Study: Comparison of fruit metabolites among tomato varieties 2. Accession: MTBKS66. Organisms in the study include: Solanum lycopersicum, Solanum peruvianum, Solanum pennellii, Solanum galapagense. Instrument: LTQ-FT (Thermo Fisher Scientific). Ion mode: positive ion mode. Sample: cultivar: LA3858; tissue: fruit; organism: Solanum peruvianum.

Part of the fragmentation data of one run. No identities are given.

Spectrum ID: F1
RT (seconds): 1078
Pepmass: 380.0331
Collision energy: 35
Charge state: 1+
#M/Z  I(rel)
311.9243  1000

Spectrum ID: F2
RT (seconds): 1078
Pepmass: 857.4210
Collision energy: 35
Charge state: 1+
#M/Z  I(rel)
293.3027  26
474.3947  28
531.3926  26
695.3628  1000

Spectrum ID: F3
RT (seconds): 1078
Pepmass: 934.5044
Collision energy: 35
#M/Z  I(rel)
401.2567  67
562.6153  22
563.3275  44
592.4863  117
754.4401  87
772.4865  33
887.1880  123
898.4263  48
916.4575  1000

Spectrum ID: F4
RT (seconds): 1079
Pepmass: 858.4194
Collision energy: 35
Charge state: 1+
#M/Z  I(rel)
695.3038  175
696.3616  1000

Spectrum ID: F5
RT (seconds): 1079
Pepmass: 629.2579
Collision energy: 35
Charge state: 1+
#M/Z  I(rel)
247.2488  179
317.1370  170
361.1411  282
363.2425  103
448.2600  111
483.2215  199
567.2253  134
585.1741  840
611.2020  1000
612.2554  228

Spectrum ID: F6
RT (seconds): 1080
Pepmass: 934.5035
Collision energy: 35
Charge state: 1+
#M/Z  I(rel)
325.1355  34
401.2753  124
430.3121  29
545.3262  23
563.1000  63
592.5060  57
754.4437  52
887.2577  126
898.4870  58
916.3141  1000

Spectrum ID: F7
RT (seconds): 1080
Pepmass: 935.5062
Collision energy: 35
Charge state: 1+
#M/Z  I(rel)
324.9043  21
401.2895  92
402.2121  75
563.7435  51
564.4766  32
755.4000  34
773.0569  26
888.2200  136
899.3942  103
917.3602  1000

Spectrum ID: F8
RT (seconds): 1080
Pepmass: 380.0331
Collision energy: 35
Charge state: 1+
#M/Z  I(rel)
311.9012  1000

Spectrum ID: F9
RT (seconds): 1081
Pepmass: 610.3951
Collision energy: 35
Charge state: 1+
#M/Z  I(rel)
195.0717  121
366.2786  87
369.2700  115
397.1718  479
398.2245  1000
437.2250  143
448.2114  452
449.1746  945
578.1999  348
592.2196  241

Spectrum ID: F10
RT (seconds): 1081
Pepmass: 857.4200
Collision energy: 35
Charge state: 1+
#M/Z  I(rel)
474.3701  24
695.3874  1000

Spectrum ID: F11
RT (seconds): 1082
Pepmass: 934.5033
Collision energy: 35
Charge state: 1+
#M/Z  I(rel)
273.2422  30
401.3192  143
545.0523  33
562.8322  32
563.4568  43
592.5822  25
754.4992  25
887.2416  155
898.4509  87
916.3786  1000

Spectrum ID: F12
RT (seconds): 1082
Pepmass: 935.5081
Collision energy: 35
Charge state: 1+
#M/Z  I(rel)
324.8923  33
401.6735  65
402.4375  55
562.9861  31
564.3864  50
772.9991  38
888.1720  155
899.3865  94
917.4533  1000

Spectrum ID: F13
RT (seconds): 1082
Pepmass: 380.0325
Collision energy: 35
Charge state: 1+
#M/Z  I(rel)
311.9648  1000

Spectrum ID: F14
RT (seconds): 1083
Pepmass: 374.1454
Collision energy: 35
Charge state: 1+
#M/Z  I(rel)
144.9891  37
177.0650  481
180.1627  53
195.0681  1000
211.9973  54
338.7658  45
356.0903  32

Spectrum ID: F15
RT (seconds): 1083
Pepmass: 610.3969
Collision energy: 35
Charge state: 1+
#M/Z  I(rel)
195.1349  161
366.2886  98
369.3063  109
397.2211  445
398.2051  980
437.1499  99
448.1624  406
449.1593  1000
578.2318  348
592.1927  203

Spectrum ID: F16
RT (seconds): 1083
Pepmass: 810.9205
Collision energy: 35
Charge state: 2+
#M/Z  I(rel)
666.0624  141
680.0158  515
722.6155  127
736.5566  1000
737.4279  119
787.8314  95
788.5562  104
1164.5543  165
1165.4678  97
1221.5033  88

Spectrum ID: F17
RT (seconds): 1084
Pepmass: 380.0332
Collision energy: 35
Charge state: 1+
#M/Z  I(rel)
311.9788  1000

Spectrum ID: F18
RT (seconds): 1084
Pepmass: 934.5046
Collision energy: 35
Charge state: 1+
#M/Z  I(rel)
401.2356  83
430.3691  32
563.3189  66
592.3264  39
754.3946  45
771.9138  43
887.3154  40
898.5701  53
916.3950  1000

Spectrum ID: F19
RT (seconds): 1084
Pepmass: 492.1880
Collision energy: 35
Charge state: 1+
#M/Z  I(rel)
312.3269  25
328.0029  48
330.2570  59
345.2634  23
363.1691  30
420.8290  26
474.1324  1000
475.1681  40
482.8593  35

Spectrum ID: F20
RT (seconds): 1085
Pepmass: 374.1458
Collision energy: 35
#M/Z  I(rel)
145.0797  42
177.0373  554
180.0972  43
195.0579  1000
211.8954  73
310.1161  43
321.3323  22
338.9897  27
356.1005  33
362.4019  25

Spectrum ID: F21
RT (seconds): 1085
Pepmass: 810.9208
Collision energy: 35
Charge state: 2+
#M/Z  I(rel)
666.0109  125
680.0734  437
722.6147  131
736.5757  1000
737.3883  88
787.8142  97
788.5524  86
1164.4575  156
1165.4738  94
1221.5378  87

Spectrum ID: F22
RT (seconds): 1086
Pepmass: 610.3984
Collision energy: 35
#M/Z  I(rel)
195.0726  127
366.2843  134
369.2335  87
397.1578  398
398.2272  1000
437.2196  118
448.1904  355
449.1918  936
578.2779  337
592.2755  370

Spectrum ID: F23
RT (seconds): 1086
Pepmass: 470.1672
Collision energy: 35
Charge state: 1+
#M/Z  I(rel)
144.0775  128
270.2125  144
272.2088  33
288.1060  607
290.2927  32
306.0027  1000
307.0959  39
434.3596  28
452.0694  335
460.9630  45

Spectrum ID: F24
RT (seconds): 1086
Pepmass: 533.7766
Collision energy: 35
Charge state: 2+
#M/Z  I(rel)
181.1635  314
356.3323  261
357.2386  490
387.1858  313
443.6859  311
455.6218  267
497.7881  331
498.4264  265
515.2411  1000
516.2684  654

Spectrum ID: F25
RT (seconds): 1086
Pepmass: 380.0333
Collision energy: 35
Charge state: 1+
#M/Z  I(rel)
311.9158  1000

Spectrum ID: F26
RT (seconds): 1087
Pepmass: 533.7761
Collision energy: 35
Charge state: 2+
#M/Z  I(rel)
265.1753  528
357.1258  717
387.3059  672
404.1857  527
453.3773  447
483.9124  443
498.4056  831
515.2224  1000
515.9973  579
524.7567  444

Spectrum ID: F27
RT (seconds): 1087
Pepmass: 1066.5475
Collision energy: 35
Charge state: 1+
#M/Z  I(rel)
401.3482  41
430.2903  35
563.2091  49
592.4031  23
934.3151  26
1019.1487  23
1030.3813  61
1048.4568  1000

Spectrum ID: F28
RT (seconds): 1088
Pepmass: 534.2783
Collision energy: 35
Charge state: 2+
#M/Z  I(rel)
253.2602  469
270.2762  353
372.1331  362
387.2357  652
392.1776  454
405.4016  574
489.0743  494
516.1741  789
701.9005  1000
801.2947  293

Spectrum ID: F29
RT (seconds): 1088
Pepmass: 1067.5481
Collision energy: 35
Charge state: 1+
#M/Z  I(rel)
430.5002  25
431.4536  38
449.4033  22
563.2272  54
564.3020  44
593.4161  27
887.4189  24
1031.4800  42
1048.7385  216
1049.4888  1000

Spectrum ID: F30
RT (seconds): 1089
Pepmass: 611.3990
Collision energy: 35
#M/Z  I(rel)
195.2135  104
397.2346  248
398.2503  478
399.2119  704
438.2163  116
448.2499  119
449.2205  473
450.2209  775
579.3144  346
593.3438  1000

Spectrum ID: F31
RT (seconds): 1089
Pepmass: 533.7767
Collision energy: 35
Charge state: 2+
#M/Z  I(rel)
253.3287  494
270.1719  455
352.3988  290
387.1571  407
469.8604  501
498.0837  364
503.4012  489
515.4341  1000
516.2192  714
524.6999  306

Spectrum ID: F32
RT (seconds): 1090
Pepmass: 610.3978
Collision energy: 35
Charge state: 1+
#M/Z  I(rel)
195.1453  135
366.2397  120
369.2639  101
397.2498  371
398.2713  947
437.2614  112
448.2430  422
449.2574  891
578.3483  364
592.2695  1000

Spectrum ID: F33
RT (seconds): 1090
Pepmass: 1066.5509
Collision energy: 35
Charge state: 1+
#M/Z  I(rel)
430.3920  37
563.3792  24
916.6060  23
1030.3784  31
1048.4922  1000

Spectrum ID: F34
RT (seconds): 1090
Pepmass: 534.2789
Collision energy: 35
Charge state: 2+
#M/Z  I(rel)
253.3015  277
270.2802  195
387.1630  344
451.1020  199
460.6670  295
467.9636  282
469.6942  369
489.2969  1000
516.2524  768
517.2268  228

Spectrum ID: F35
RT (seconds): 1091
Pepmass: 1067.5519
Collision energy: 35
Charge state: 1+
#M/Z  I(rel)
431.4930  30
1031.4996  45
1049.4744  1000

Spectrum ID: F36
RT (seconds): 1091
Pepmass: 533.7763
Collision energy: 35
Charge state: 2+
#M/Z  I(rel)
253.2218  291
451.6599  297
466.6306  354
468.9496  342
515.2433  1000
516.3851  921
519.9195  566
521.2870  300
523.8467  365
698.5185  487

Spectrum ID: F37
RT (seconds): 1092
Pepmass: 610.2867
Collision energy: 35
#M/Z  I(rel)
195.0489  189
366.3503  127
369.2289  92
397.1959  570
398.2357  1000
437.1972  121
448.1985  559
449.1803  954
578.3419  356
592.2885  606

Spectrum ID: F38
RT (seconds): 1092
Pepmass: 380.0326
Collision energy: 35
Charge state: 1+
#M/Z  I(rel)
311.9315  1000

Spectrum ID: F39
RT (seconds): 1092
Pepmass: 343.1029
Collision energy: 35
#M/Z  I(rel)
181.1237  190
227.9735  127
273.9229  189
275.0479  106
297.2451  150
302.2994  211
314.9746  169
316.1168  148
325.1701  1000
334.3446  335

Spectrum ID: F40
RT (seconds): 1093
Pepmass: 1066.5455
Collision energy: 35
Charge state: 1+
#M/Z  I(rel)
430.4203  40
592.5251  48
886.3000  28
1030.5142  50
1048.4202  1000

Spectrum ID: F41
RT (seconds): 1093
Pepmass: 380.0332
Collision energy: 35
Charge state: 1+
#M/Z  I(rel)
311.9019  1000

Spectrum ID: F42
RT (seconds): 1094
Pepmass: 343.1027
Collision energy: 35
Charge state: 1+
#M/Z  I(rel)
184.2073  127
252.7999  242
255.2310  123
269.2303  137
275.1215  285
277.1689  110
297.2788  131
325.0294  1000
333.6533  450
334.3564  293

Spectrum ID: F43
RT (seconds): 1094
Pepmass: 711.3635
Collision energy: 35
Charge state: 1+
#M/Z  I(rel)
222.2088  96
293.2295  349
513.3196  25
514.2762  21
531.3223  1000
547.3113  38
693.3721  293
694.3497  28

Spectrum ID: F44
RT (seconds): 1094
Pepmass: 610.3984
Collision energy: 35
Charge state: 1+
#M/Z  I(rel)
195.0310  144
366.3527  145
369.3049  102
397.1912  407
398.2150  904
437.2188  136
448.1727  390
449.2126  1000
578.4241  284
592.2580  231

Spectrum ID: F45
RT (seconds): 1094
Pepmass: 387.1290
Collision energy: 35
#M/Z  I(rel)
207.0054  229
246.2782  142
323.0942  114
331.9883  138
341.0612  220
346.3204  158
349.9499  139
351.0583  130
367.0887  331
369.1379  1000

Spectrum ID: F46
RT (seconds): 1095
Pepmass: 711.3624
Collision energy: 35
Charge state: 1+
#M/Z  I(rel)
222.1678  131
293.2280  401
513.3904  32
531.3116  1000
547.3946  26
693.3361  239
694.3539  33

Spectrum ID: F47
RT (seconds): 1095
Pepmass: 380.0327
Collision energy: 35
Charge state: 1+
#M/Z  I(rel)
311.9513  1000

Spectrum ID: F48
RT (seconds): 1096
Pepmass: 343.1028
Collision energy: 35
#M/Z  I(rel)
253.2400  100
261.2679  128
266.2369  90
273.9273  184
275.2314  314
300.2110  97
314.8147  149
319.1045  86
319.7761  126
325.2733  1000

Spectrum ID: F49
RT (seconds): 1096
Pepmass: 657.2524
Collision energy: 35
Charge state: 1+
#M/Z  I(rel)
261.1156  471
296.1323  273
316.0685  90
360.1550  163
362.1359  1000
406.0130  141
458.1880  126
476.0818  236
639.1832  710
640.1601  311

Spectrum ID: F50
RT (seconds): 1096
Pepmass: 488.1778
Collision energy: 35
#M/Z  I(rel)
144.1040  101
162.1164  25
270.1391  141
288.1290  550
305.9817  1000
308.1870  25
383.2001  37
470.1164  151

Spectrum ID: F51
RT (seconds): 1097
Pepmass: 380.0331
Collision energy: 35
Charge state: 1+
#M/Z  I(rel)
311.9886  1000

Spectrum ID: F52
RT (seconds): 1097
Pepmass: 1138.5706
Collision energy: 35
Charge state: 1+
#M/Z  I(rel)
898.3981  30
940.5186  64
958.4432  1000
1078.6536  24

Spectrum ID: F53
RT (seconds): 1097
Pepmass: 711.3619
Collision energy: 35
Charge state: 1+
#M/Z  I(rel)
222.1999  128
293.2376  578
401.3134  21
513.3339  40
531.3497  1000
693.3289  230
694.3854  44

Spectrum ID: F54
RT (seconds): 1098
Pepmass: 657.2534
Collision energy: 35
#M/Z  I(rel)
247.1850  113
261.1201  547
296.2112  262
360.1047  170
362.1351  1000
405.9642  125
458.1401  170
476.0180  241
639.1518  794
640.1766  364

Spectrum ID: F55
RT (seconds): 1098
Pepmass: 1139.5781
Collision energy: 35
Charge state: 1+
#M/Z  I(rel)
958.4263  109
959.5045  333
1010.5989  39
1053.4448  30
1081.5198  1000
1111.6226  29
1121.5364  394

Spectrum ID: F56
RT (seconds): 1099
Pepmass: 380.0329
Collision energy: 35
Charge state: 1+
#M/Z  I(rel)
311.9546  1000

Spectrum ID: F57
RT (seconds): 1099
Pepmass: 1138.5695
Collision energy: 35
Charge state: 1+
#M/Z  I(rel)
940.5699  43
958.4531  1000
1078.3711  40
1081.7412  45
1120.4130  20

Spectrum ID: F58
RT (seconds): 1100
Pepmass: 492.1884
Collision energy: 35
#M/Z  I(rel)
175.1385  112
207.0526  1000
280.1822  236
298.1292  111
312.1478  105
329.9752  69
351.0927  33
369.1398  160
439.2350  53
474.1463  480

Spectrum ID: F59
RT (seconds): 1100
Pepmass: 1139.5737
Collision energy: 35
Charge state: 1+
#M/Z  I(rel)
958.4001  21
959.4005  115
1010.6348  41
1053.5398  33
1081.5132  1000
1121.5648  362

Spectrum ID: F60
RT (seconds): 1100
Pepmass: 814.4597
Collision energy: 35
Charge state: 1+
#M/Z  I(rel)
412.4368  58
435.3393  29
472.3131  75
574.3648  282
605.2058  86
616.5154  48
634.3824  1000
738.6022  29
754.3488  28
772.8291  23

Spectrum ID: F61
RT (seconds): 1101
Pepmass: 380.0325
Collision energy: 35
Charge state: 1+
#M/Z  I(rel)
311.9437  1000

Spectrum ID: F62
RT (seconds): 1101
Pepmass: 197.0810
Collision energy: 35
#M/Z  I(rel)
155.0774  1000

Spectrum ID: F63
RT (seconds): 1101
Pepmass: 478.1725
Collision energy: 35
#M/Z  I(rel)
154.1617  23
163.0694  84
316.1478  1000
346.3620  157
424.2256  23
460.0992  28

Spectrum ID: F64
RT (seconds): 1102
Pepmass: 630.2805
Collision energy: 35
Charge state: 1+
#M/Z  I(rel)
247.1285  228
283.1588  173
304.1040  278
348.1608  517
466.1766  421
472.1868  118
568.1212  219
586.1664  1000
594.2154  254
612.1359  614

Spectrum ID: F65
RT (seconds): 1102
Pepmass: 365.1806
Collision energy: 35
#M/Z  I(rel)
184.9815  296
203.2039  1000
250.9912  249
273.3279  249
293.0128  465
319.2559  306
329.2263  489
336.8464  371
347.1422  397
355.8277  354

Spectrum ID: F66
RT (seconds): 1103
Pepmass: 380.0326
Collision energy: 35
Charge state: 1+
#M/Z  I(rel)
311.9130  1000

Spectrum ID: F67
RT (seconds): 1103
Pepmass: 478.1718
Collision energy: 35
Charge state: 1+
#M/Z  I(rel)
154.1134  34
163.1281  84
316.0735  1000
346.3790  79
460.2800  31

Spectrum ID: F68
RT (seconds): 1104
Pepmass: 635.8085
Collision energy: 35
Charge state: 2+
#M/Z  I(rel)
221.1589  213
423.0763  170
473.1010  172
474.3666  193
506.1732  567
575.4808  605
606.4245  136
617.2741  1000
618.3668  353
725.6853  119

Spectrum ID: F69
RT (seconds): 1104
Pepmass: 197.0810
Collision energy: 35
#M/Z  I(rel)
155.0530  1000

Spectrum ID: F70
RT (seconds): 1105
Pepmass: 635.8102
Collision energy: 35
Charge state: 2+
#M/Z  I(rel)
397.2491  117
415.3704  130
474.1567  189
506.1201  321
574.6669  130
575.4414  354
617.3303  1000
618.4063  432
776.7226  115
879.4711  139

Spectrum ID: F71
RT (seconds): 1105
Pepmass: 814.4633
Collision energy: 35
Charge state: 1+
#M/Z  I(rel)
557.3212  21
574.3218  258
605.2994  83
616.4782  29
634.3536  1000
754.3737  21

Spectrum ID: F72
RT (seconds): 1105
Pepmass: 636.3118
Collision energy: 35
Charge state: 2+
#M/Z  I(rel)
348.0908  99
425.3387  101
575.3151  124
576.6306  230
617.5433  374
618.4105  1000
728.8132  107
859.6306  115
880.1060  117
1070.7640  96

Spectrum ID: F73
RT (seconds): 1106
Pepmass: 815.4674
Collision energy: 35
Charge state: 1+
#M/Z  I(rel)
574.5056  61
575.3486  151
605.3550  22
606.2700  46
617.3755  30
634.4290  227
635.3952  1000
653.3891  23
755.4068  22

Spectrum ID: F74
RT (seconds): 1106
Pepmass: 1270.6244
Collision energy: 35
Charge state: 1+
#M/Z  I(rel)
1072.5715  31
1090.4408  1000

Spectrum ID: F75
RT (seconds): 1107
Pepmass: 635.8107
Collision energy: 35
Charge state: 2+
#M/Z  I(rel)
397.2513  89
465.0515  101
482.1719  123
486.3568  86
506.1031  223
575.4204  360
603.2985  82
617.2729  1000
618.2933  201
879.5430  130

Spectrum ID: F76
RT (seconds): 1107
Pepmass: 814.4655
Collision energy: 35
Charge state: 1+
#M/Z  I(rel)
557.3762  24
574.3571  275
605.2440  66
634.3352  1000
754.3848  24

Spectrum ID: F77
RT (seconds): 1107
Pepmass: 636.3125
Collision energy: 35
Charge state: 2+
#M/Z  I(rel)
549.0534  202
575.3769  139
586.6778  127
600.3422  122
617.4985  278
618.3792  1000
624.0503  202
829.8573  122
879.2646  120
880.1379  448

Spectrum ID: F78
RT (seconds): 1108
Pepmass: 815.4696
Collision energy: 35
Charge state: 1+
#M/Z  I(rel)
574.3096  42
575.3813  143
606.1054  38
617.4473  33
634.4310  206
635.4680  1000
755.4328  28

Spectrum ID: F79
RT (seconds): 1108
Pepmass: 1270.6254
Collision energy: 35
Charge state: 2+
#M/Z  I(rel)
1072.4841  30
1090.4890  1000

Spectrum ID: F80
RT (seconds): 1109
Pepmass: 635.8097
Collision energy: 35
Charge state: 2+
#M/Z  I(rel)
437.2348  115
465.3106  165
481.3201  124
482.2726  224
486.5248  93
487.2983  133
506.1597  214
617.2869  1000
618.3749  189
771.1260  133

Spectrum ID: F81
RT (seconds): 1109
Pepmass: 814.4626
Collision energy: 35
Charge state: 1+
#M/Z  I(rel)
557.3665  22
574.5039  260
605.2315  56
634.4107  1000

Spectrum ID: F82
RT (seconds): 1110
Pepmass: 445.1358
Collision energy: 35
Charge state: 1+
#M/Z  I(rel)
255.2648  215
273.2736  1000
274.3220  211
282.2730  298
283.1985  314
358.2190  165
408.6889  140
426.3743  293
427.3675  332
436.2916  185

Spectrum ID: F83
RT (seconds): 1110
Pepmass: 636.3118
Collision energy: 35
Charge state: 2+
#M/Z  I(rel)
465.0637  94
475.4446  112
483.3753  111
507.2326  231
545.6443  130
554.8560  109
618.0905  1000
626.7849  152
705.1095  105
879.6751  166

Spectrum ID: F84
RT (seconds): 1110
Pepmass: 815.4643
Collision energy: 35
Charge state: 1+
#M/Z  I(rel)
439.9885  73
536.4005  25
574.4693  98
575.4515  206
606.2009  61
634.4214  233
635.4727  1000
653.4471  25
755.3325  52
797.1304  44

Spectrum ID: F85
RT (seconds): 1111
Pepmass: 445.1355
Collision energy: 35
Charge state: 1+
#M/Z  I(rel)
148.1805  163
177.0491  180
273.2508  1000
282.2695  375
283.1547  899
309.2087  481
358.1148  248
426.1840  245
427.2610  987
435.8703  379

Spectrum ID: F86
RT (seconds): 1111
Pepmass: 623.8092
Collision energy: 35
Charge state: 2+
#M/Z  I(rel)
411.2186  38
605.3212  1000
606.3292  627

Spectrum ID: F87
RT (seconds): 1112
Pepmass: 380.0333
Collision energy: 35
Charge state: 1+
#M/Z  I(rel)
311.9437  1000

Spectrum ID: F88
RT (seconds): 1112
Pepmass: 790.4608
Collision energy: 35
#M/Z  I(rel)
465.2861  68
494.5144  64
567.7748  88
594.7552  79
627.5118  64
720.8358  53
736.6422  91
740.2621  118
741.5139  67
772.2154  1000

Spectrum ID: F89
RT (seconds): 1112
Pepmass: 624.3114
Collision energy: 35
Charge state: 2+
#M/Z  I(rel)
606.2987  1000

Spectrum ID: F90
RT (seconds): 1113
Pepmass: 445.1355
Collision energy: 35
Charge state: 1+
#M/Z  I(rel)
177.0910  463
247.2363  216
273.2533  575
282.0735  178
283.3369  151
308.1382  286
313.9351  150
353.0813  342
426.4290  267
427.2217  1000

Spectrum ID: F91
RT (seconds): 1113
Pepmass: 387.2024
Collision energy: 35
#M/Z  I(rel)
207.1864  205
225.1557  606
267.2086  28
333.1296  131
351.1119  522
369.1328  1000

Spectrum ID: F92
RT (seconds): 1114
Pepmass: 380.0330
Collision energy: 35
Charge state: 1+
#M/Z  I(rel)
311.9132  1000

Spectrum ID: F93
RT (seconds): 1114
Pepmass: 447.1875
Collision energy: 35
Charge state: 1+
#M/Z  I(rel)
271.1414  660
284.9667  112
297.3371  95
312.9320  178
359.1888  106
403.1820  118
411.3767  138
429.3379  1000
430.6798  88
438.0868  154

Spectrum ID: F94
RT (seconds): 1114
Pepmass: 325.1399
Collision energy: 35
#M/Z  I(rel)
191.1146  159
307.1723  1000

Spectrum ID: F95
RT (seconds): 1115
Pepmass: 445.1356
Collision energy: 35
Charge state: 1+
#M/Z  I(rel)
177.1198  991
246.9669  403
268.9051  715
307.9442  170
308.9967  146
324.0010  153
353.1896  856
358.0419  353
426.7496  1000
427.4085  666

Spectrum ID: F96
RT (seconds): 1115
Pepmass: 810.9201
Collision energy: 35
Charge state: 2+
#M/Z  I(rel)
666.0115  128
679.8793  341
680.4958  203
722.5252  111
736.5782  1000
737.3952  108
788.0829  157
1164.5045  154
1165.5166  101
1221.5161  75

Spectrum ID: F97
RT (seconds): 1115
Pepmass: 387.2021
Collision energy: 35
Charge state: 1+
#M/Z  I(rel)
123.1354  96
189.1430  34
207.1582  240
225.0840  580
333.2544  132
351.1522  587
369.1440  1000

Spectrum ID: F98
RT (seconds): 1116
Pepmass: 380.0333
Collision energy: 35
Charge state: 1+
#M/Z  I(rel)
311.9323  1000

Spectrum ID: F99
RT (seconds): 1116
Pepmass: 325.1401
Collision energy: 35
#M/Z  I(rel)
191.1631  158
268.2548  28
307.1755  1000

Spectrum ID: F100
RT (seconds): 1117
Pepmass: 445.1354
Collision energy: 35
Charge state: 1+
#M/Z  I(rel)
177.0839  1000
268.8559  400
283.1899  92
334.9975  156
353.1957  844
355.0450  64
400.4161  77
409.2054  56
426.8317  687
427.5025  218

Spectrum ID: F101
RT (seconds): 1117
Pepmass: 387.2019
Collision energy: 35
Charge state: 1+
#M/Z  I(rel)
149.1228  22
189.2006  32
207.2197  269
225.1703  566
333.1682  142
351.1516  590
369.1118  1000

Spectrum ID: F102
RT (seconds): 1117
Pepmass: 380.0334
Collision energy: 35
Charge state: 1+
#M/Z  I(rel)
311.9113  1000

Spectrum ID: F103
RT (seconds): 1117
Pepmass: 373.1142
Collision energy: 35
#M/Z  I(rel)
179.1099  217
197.1304  283
225.1942  195
242.0619  1000
260.2784  59
318.8860  66
351.1971  42
355.0712  894
356.1558  111
364.1933  102

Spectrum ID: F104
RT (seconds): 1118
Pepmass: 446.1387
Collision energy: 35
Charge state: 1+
#M/Z  I(rel)
177.1316  126
178.1812  120
317.1037  103
354.1119  111
387.6917  114
411.0902  120
415.0970  123
423.6673  194
428.2174  1000
437.1762  156

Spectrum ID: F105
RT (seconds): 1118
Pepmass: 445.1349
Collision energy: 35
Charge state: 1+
#M/Z  I(rel)
177.1751  557
243.2512  169
268.7057  229
314.0272  181
335.3555  127
353.0830  457
409.4073  85
426.8498  1000
427.4928  74
435.9246  104

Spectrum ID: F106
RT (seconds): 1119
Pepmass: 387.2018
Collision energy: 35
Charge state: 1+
#M/Z  I(rel)
123.1244  59
147.1289  49
203.1830  99
207.0840  401
225.0818  578
298.0298  49
326.8403  22
333.1208  112
351.1304  531
369.0864  1000

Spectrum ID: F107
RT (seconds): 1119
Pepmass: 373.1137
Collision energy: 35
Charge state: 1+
#M/Z  I(rel)
179.2111  42
211.2324  51
225.1381  197
242.1506  1000
327.1667  45
329.2088  80
337.0444  41
341.1967  34
355.0845  301
356.2172  81

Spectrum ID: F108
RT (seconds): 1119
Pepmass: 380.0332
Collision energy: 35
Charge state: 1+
#M/Z  I(rel)
311.9489  1000

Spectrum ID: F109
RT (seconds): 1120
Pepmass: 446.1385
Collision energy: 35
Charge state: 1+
#M/Z  I(rel)
284.3559  93
299.2812  101
349.2057  103
354.7495  103
381.1458  127
402.0330  81
409.0276  98
410.3910  168
423.5185  124
428.2787  1000

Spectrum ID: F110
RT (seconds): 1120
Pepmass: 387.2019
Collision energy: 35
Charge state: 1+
#M/Z  I(rel)
185.0510  71
189.2017  112
203.1748  321
207.1071  724
225.2038  651
298.0724  358
333.1319  112
351.1950  396
369.2605  1000
377.6962  72

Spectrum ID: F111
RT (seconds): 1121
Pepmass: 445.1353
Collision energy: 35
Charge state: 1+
#M/Z  I(rel)
161.1036  172
268.9552  167
280.0451  197
283.1384  174
301.0538  191
358.3227  155
408.1243  124
421.9558  141
427.0858  1000
428.2236  140

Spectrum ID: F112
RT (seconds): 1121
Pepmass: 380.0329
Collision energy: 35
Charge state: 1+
#M/Z  I(rel)
311.9634  1000

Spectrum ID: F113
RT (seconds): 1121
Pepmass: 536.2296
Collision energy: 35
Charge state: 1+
#M/Z  I(rel)
179.1239  22
308.1106  535
518.0312  1000

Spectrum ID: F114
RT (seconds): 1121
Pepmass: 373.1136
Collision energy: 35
#M/Z  I(rel)
225.0594  170
242.1094  1000
260.1021  66
298.9627  36
321.0194  39
329.3313  71
355.1428  323
356.2798  52
363.7859  79
365.0491  45

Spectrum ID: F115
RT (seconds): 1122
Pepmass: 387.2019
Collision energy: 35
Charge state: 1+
#M/Z  I(rel)
149.1158  78
203.0626  267
207.0938  644
225.1852  545
298.1169  106
333.1095  151
341.3477  107
351.2519  293
369.2501  1000
378.3117  166

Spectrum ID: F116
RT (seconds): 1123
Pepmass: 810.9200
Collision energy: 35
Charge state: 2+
#M/Z  I(rel)
665.7318  163
680.0825  865
722.6031  221
736.3478  1000
736.9551  940
787.8514  150
788.4719  216
1164.4801  299
1165.4869  173
1221.5297  147

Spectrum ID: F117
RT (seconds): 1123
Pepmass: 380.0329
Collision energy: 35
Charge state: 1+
#M/Z  I(rel)
311.9164  1000

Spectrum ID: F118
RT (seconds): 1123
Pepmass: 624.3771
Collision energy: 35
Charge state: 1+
#M/Z  I(rel)
606.3469  1000
